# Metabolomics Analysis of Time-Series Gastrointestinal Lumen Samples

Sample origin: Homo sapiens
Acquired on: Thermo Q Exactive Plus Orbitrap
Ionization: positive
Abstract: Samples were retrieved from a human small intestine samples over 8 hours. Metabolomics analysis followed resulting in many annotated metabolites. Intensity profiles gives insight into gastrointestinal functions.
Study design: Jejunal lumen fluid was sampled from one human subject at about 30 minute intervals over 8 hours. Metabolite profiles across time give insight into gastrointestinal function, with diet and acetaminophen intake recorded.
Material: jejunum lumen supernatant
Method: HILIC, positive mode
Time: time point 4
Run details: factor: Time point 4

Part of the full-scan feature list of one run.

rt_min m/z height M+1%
9.49 586.358 2.3e5 -
9.50 510.761 1.5e6 57
9.50 137.064 1.1e6 -
9.50 773.381 3.6e5 45
9.50 380.204 3.0e5 60
9.50 521.751 3.0e5 56
9.50 446.274 2.5e5 -
9.50 335.157 2.3e5 -
9.51 90.092 1.1e6 -
9.51 115.123 7.8e5 -
9.51 189.135 6.7e5 -
9.51 257.075 2.5e5 -
9.51 72.081 2.2e6 -
9.51 235.093 9.5e5 9
9.51 291.131 3.4e5 -
9.51 341.108 3.1e5 -
9.51 321.141 2.7e5 -
9.51 319.126 2.3e5 -
9.52 193.083 1.7e6 7
9.52 256.091 9.3e5 -
9.52 115.103 6.7e5 -
9.52 215.065 2.6e5 -
9.52 235.113 2.5e5 -
9.53 205.155 3.6e5 -
9.53 269.087 2.5e5 -
9.54 88.076 2.3e6 -
9.54 212.065 6.3e5 -
9.54 214.031 6.1e5 -
9.54 375.225 2.9e5 -
9.54 418.194 2.3e5 -
9.55 190.083 1.6e6 6
9.55 283.102 1.2e6 10
9.55 173.056 3.5e5 -
9.55 202.083 3.3e5 -
9.55 422.189 2.3e5 -
9.55 118.087 2.6e6 -
9.55 220.093 1.7e6 8
9.55 115.103 1.3e6 -
9.55 160.102 1.2e6 -
9.55 242.075 6.3e5 -
